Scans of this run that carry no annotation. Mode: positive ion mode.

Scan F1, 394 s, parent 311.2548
Strong (50-100%):
311.256
Medium (10-50%):
309.240
Weak (0-10%):
119.083 135.048 139.880 141.078 143.109 153.089 163.938 168.138 191.178 193.121 201.095 202.874 205.203 210.988 230.886 249.109 249.140 256.045 258.852 265.152 266.150 270.315 272.292 278.694 282.732 283.149 288.951 295.226 301.165 309.130

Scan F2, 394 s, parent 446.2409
Strong (50-100%):
446.241
Medium (10-50%):
387.246
Weak (0-10%):
91.054 107.085 115.052 162.090 182.046 220.125 222.137 225.137 227.179 238.872 243.940 255.046 256.147 265.146 270.132 271.118 277.198 287.231 312.267 330.194 366.126 374.919 379.666 381.052 388.247 405.244 417.206 425.311 428.379 434.190 443.240 443.336 444.204 444.339

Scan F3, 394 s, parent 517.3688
Strong (50-100%):
517.371
Weak (0-10%):
180.081 187.116 206.199 220.021 220.113 226.960 249.153 250.156 273.068 292.174 308.141 335.185 365.917 408.673 414.317 419.197 430.176 455.309 469.134 473.685 474.716 481.684 482.252 485.286 498.395 503.018 507.501 511.229 515.256 515.346

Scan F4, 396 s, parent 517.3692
Strong (50-100%):
517.372
Weak (0-10%):
109.069 137.102 144.037 155.068 179.078 200.069 200.931 221.091 236.050 237.122 280.231 292.170 295.209 304.914 307.942 311.254 323.290 329.135 339.209 344.135 371.243 392.248 403.311 409.321 431.184 450.248 454.045 456.376 457.307 457.836 461.244 469.272 492.821 507.227 514.808

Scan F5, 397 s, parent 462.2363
Strong (50-100%):
462.237
Weak (0-10%):
130.023 166.129 178.043 220.077 251.202 259.121 266.081 269.214 270.312 284.140 287.022 303.241 305.196 309.277 311.258 327.937 333.151 346.917 373.259 375.728 380.147 383.273 384.993 390.177 393.112 397.199 426.843 431.361 445.296 447.297 453.175 456.210 459.348 459.553 460.267

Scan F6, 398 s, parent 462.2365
Strong (50-100%):
462.239
Weak (0-10%):
48.996 95.082 120.991 154.929 168.074 169.095 178.089 181.118 184.131 201.087 211.132 225.093 239.183 310.143 311.256 319.102 338.224 342.148 354.184 357.081 371.930 383.823 389.215 392.284 396.220 406.668 411.696 419.767 431.217 433.315 439.936 447.263 459.268 459.301 460.352

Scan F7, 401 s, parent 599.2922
Strong (50-100%):
311.255 599.294
Medium (10-50%):
256.163 312.258 366.189 467.269 473.312 499.301 505.284
Weak (0-10%):
121.105 163.099 164.098 168.136 207.071 218.145 220.937 254.154 257.171 288.146 309.246 311.198 312.139 313.256 341.229 404.087 433.280 449.266 459.317 500.302 506.294 507.306 560.161 592.651 595.794 596.381 597.386

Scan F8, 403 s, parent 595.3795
Strong (50-100%):
311.255
Medium (10-50%):
595.380
Weak (0-10%):
152.078 158.958 207.034 214.107 217.135 221.159 249.049 265.951 273.209 288.927 294.215 309.165 310.886 311.149 312.270 315.207 319.248 352.175 361.151 366.190 372.245 377.087 381.094 384.154 422.234 425.418 426.979 467.272 494.369 514.127 551.363 580.273 593.362

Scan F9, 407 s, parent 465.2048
Strong (50-100%):
465.206
Medium (10-50%):
138.038 247.136 326.109
Weak (0-10%):
125.032 131.089 133.088 139.039 151.044 152.051 155.909 157.104 164.055 165.061 177.063 180.081 190.075 191.075 191.142 200.150 204.083 218.097 221.058 222.143 227.121 232.113 246.131 248.144 278.104 280.099 328.107 398.675 406.779 413.656 417.205 463.299

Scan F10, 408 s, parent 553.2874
Strong (50-100%):
553.288
Medium (10-50%):
334.213 551.352
Weak (0-10%):
134.068 141.925 171.106 188.105 191.040 195.091 217.143 227.151 256.169 263.132 270.183 271.184 286.196 295.175 297.220 299.220 311.248 335.222 342.223 373.200 374.192 375.739 381.248 382.253 396.298 423.326 435.301 436.301 465.253 471.231 492.299 497.341 506.348

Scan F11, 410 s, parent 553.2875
Strong (50-100%):
553.289
Weak (0-10%):
134.059 163.098 218.148 226.031 240.136 270.183 271.186 280.169 284.199 299.214 311.253 323.111 329.135 334.213 335.224 355.154 368.237 369.229 375.196 380.842 381.251 407.856 411.199 419.258 433.198 435.296 436.303 437.317 455.381 473.316 474.317 545.253 550.270 551.230 551.355

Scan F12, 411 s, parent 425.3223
Strong (50-100%):
425.326
Medium (10-50%):
282.214
Weak (0-10%):
98.037 99.990 102.026 109.103 113.020 119.086 155.073 157.097 159.079 197.116 209.107 211.129 225.146 229.133 243.940 247.165 253.143 258.107 268.202 269.175 281.179 281.210 283.215 287.201 292.109 292.201 297.203 312.221 323.136 323.224 324.234 407.314 423.175 423.320

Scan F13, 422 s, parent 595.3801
Strong (50-100%):
311.255
Medium (10-50%):
553.279 595.380
Weak (0-10%):
100.113 145.063 220.932 238.159 243.108 247.259 253.165 259.109 275.064 286.217 310.132 312.257 313.178 318.132 327.930 328.168 335.225 356.912 374.202 376.929 394.178 400.283 405.100 421.273 433.096 467.244 478.261 509.271 535.272 539.899 548.749 559.765 584.303

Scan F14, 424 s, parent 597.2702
Strong (50-100%):
311.256
Medium (10-50%):
312.259 535.268 595.382
Weak (0-10%):
117.072 120.087 143.028 158.964 173.025 194.153 209.104 229.060 270.148 287.849 306.177 307.205 309.218 311.746 313.263 315.168 373.232 389.164 413.199 421.228 451.237 453.228 473.308 475.310 491.876 526.310 527.256 553.280 568.263 578.390 595.320 597.275

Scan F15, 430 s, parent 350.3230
Strong (50-100%):
151.096
Medium (10-50%):
333.302
Weak (0-10%):
114.854 131.068 133.978 134.959 137.132 141.166 148.819 149.848 152.102 153.096 194.766 229.126 273.959 298.112 304.269 309.231 324.381 334.301

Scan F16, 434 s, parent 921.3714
Strong (50-100%):
921.379
Medium (10-50%):
158.971 188.103 193.162 196.105 209.127 228.142 419.273 447.810 459.100 461.222 476.200 505.162 507.289 532.772 567.243 643.287 672.254 677.967 781.102 817.455 859.518 893.129
Weak (0-10%):
235.087 242.912 337.235 407.908 414.227 436.910 439.214 473.216 512.236 636.255 770.857 842.437 877.519

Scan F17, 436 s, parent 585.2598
Strong (50-100%):
585.260
Medium (10-50%):
266.147 467.268 468.270 473.306 474.316 583.306
Weak (0-10%):
109.046 141.037 175.091 180.117 217.145 233.068 234.069 256.126 256.169 282.190 284.851 311.247 320.187 332.145 335.130 341.224 352.215 361.206 366.185 369.197 407.196 417.718 419.277 435.255 459.290 499.385 505.276 507.289 583.104

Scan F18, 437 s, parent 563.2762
Strong (50-100%):
563.279
Medium (10-50%):
100.114 114.091 126.091 137.136 151.058 181.150 194.154 226.951 260.209 261.205 311.252 372.145 373.145 533.865
Weak (0-10%):
133.099 142.082 153.071 153.123 154.122 155.070 155.131 166.080 195.158 220.934 235.142 254.118 262.209 279.079 287.109 292.135 293.193 359.193 492.776 504.209 561.409

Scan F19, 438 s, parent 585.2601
Strong (50-100%):
585.262
Weak (0-10%):
109.050 148.073 163.096 216.137 217.143 230.152 240.135 256.167 266.153 267.151 270.180 311.253 328.203 334.216 341.223 366.183 367.193 393.250 415.707 427.236 433.283 436.301 459.297 465.249 467.270 468.274 469.264 473.314 474.317 487.277 499.249 505.284 506.293 507.294 583.301

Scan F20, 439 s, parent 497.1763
Strong (50-100%):
497.179
Medium (10-50%):
125.030 138.037 139.042 246.131 247.139 358.080 494.566
Weak (0-10%):
140.039 152.051 158.961 159.094 165.061 167.080 180.085 190.073 191.075 192.084 206.099 218.099 226.950 248.144 250.143 281.126 310.073 335.261 344.925 360.066 424.736 430.940 431.862 441.266 454.303 464.278 475.232 495.247

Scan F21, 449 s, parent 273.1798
Strong (50-100%):
273.180
Medium (10-50%):
229.213 230.219 231.228
Weak (0-10%):
96.088 103.076 131.048 212.208 213.074 234.911 235.109 247.222 248.233 251.148 271.118 271.183 271.314

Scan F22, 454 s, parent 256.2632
Strong (50-100%):
256.263
Weak (0-10%):
102.092 109.104 113.968 129.064 158.930 195.097 197.976 209.103 213.920 254.220

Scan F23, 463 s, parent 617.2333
Strong (50-100%):
538.263
Medium (10-50%):
473.315 505.284 539.267 540.261 617.227
Weak (0-10%):
134.059 143.085 144.995 163.093 205.125 214.132 216.138 223.116 240.135 283.170 284.189 288.150 290.165 315.082 355.237 367.249 397.816 417.262 430.129 435.226 436.332 451.303 459.296 460.328 474.322 499.233 503.217 506.281 538.326 543.046

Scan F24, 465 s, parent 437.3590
Strong (50-100%):
437.361
Weak (0-10%):
131.034 143.089 163.115 169.983 174.136 175.030 178.920 206.081 221.129 233.920 247.101 249.127 249.180 250.076 251.075 267.169 269.206 270.098 289.258 299.193 301.175 308.140 311.194 317.187 326.100 354.148 355.179 369.916 397.209 404.225 426.743 434.761 435.271 435.309 435.450

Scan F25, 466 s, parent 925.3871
Strong (50-100%):
923.389
Medium (10-50%):
505.172 922.013 925.391
Weak (0-10%):
157.084 217.084 219.162 221.105 235.044 242.149 272.156 273.205 294.190 327.291 331.151 450.200 467.814 471.200 479.205 485.188 506.163 507.188 650.845 669.227 775.144 789.864 789.995 849.300 881.868 895.393 897.413 899.401 910.598 923.011 923.175 923.266

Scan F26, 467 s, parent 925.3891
Strong (50-100%):
922.010 923.392
Medium (10-50%):
923.013 925.386
Weak (0-10%):
163.115 216.923 226.950 248.160 269.131 273.152 278.105 301.150 310.092 319.926 325.156 326.089 340.103 367.184 372.069 397.094 430.158 439.258 439.308 441.250 459.176 474.164 494.154 497.150 512.181 532.334 632.194 633.195 745.776 812.805 814.401 860.514

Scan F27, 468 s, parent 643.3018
Strong (50-100%):
643.300
Medium (10-50%):
158.975 216.135 226.950 366.179 473.314 506.281 507.299 508.311 538.269 571.248 572.246 579.355 639.397 641.418
Weak (0-10%):
113.876 121.098 170.991 225.115 227.150 231.067 313.212 335.260 352.289 362.914 407.296 438.382 441.333 466.837 467.271 474.320 487.275 500.247 542.832 568.043 625.371

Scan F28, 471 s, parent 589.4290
Strong (50-100%):
589.429
Medium (10-50%):
129.986 140.068 309.248 392.835 427.689 517.280 562.172
Weak (0-10%):
128.955 133.088 170.084 215.103 281.117 300.191 330.902 422.818 449.416 486.258 531.206 587.277

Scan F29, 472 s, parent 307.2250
Strong (50-100%):
305.158
Medium (10-50%):
245.896 293.184 307.223
Weak (0-10%):
101.001 109.104 155.072 177.971 218.891 239.096 245.125 257.119 290.251

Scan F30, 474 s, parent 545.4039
Strong (50-100%):
545.403
Medium (10-50%):
267.189 543.332
Weak (0-10%):
129.066 166.123 222.133 263.312 265.976 410.189 417.119 417.933 451.320 467.543 475.140 478.090 496.888 500.283 512.303 529.376 530.279

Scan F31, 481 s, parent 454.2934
Strong (50-100%):
454.292
Medium (10-50%):
323.218
Weak (0-10%):
98.033 142.085 155.094 164.069 183.100 184.027 206.970 211.203 219.180 248.166 253.177 283.230 297.205 311.221 312.226 318.869 320.186 321.259 322.206 324.224 325.221 361.894 372.288 373.165 373.294 378.250 387.887 392.877 394.272 395.270 413.270 420.683 435.343 452.530

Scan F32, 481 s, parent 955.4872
Strong (50-100%):
955.486
Medium (10-50%):
441.230 454.298 473.202 473.313 539.281 900.272 927.471
Weak (0-10%):
121.015 151.110 226.945 270.193 271.139 292.176 355.183 373.208 410.100 411.209 429.219 439.189 466.124 474.237 505.133 505.178 509.158 522.591 522.866 528.424 541.264 544.377 571.844 624.709 803.362 928.493 949.845 953.535

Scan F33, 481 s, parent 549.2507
Strong (50-100%):
549.248
Medium (10-50%):
476.219 477.221 478.236 521.266 533.254 546.325
Weak (0-10%):
76.089 152.144 170.040 175.099 198.133 213.073 220.927 283.129 459.257 460.230 465.196 465.243 467.259 474.419 477.277 478.298 479.236 482.259 489.222 491.250 495.252 506.270 520.217 521.233 523.239 529.385 529.985 534.256 546.388

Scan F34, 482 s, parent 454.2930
Strong (50-100%):
454.292
Weak (0-10%):
127.019 142.119 153.103 155.072 237.093 241.196 247.164 253.255 254.149 295.225 301.202 314.231 323.217 324.223 338.255 377.294 393.284 394.282 394.401 395.283 407.328 409.133 409.786 411.843 411.880 414.270 418.791 419.248 420.720 434.325 437.329 439.354 452.221 452.319 452.373

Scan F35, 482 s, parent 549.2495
Strong (50-100%):
549.249
Medium (10-50%):
476.220 477.226 478.229 479.233
Weak (0-10%):
108.059 149.045 162.937 196.088 203.060 205.989 264.922 325.996 378.095 407.203 421.206 422.027 436.214 439.199 447.252 448.179 450.237 460.221 461.195 465.226 474.189 486.355 490.233 505.232 506.243 508.225 519.214 521.248 530.370 531.246 535.263

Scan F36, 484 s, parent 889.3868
Strong (50-100%):
889.387
Medium (10-50%):
310.109 861.392
Weak (0-10%):
226.952 288.111 305.131 312.114 329.205 397.030 408.119 421.218 428.186 435.893 439.201 442.189 454.296 457.062 461.250 461.892 473.174 473.236 475.173 504.156 505.158 505.316 506.159 756.066 789.739 829.067 843.444 862.384 863.375 864.399 874.305 887.414 887.502

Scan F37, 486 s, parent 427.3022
Strong (50-100%):
427.303
Medium (10-50%):
425.324
Weak (0-10%):
132.989 245.199 254.121 259.114 266.112 271.080 288.923 291.985 307.239 355.250 380.297 384.192 406.308 411.327 417.215 425.231

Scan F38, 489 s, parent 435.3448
Strong (50-100%):
435.344
Weak (0-10%):
143.080 160.972 167.107 211.788 216.932 219.127 226.956 248.144 258.106 259.060 297.092 298.899 301.990 310.187 319.201 362.300 368.673 369.178 375.966 377.148 387.829 392.330 402.195 406.060 429.407 431.265 433.107 433.215 433.304

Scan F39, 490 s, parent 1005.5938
Strong (50-100%):
523.295
Medium (10-50%):
473.316 487.274 505.283 506.286 507.286 524.299 525.295 1005.589
Weak (0-10%):
208.172 217.144 230.091 266.149 301.223 314.161 320.225 327.201 461.318 483.322 486.266 488.280 489.290 506.230 508.274 526.298 537.264 555.258 591.321 691.084 726.627 775.304 860.671 912.971 942.860 956.402 985.612

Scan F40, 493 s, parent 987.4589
Strong (50-100%):
987.458
Medium (10-50%):
226.952 468.279 473.315 505.172 505.279 506.291 539.274
Weak (0-10%):
164.105 175.083 235.120 240.035 240.143 242.979 271.178 283.183 299.196 325.144 341.208 363.281 375.206 427.244 451.319 454.178 464.809 465.269 467.274 476.950 487.280 499.281 499.357 500.291 519.059 583.107 769.517 821.361

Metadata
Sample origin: Cyanobacteria
Acquired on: maXis
Preparation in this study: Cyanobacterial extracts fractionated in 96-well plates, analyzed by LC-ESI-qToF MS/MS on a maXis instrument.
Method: LC-ESI-qToF MS/MS, maXis
Dataset: Cyanobacteria
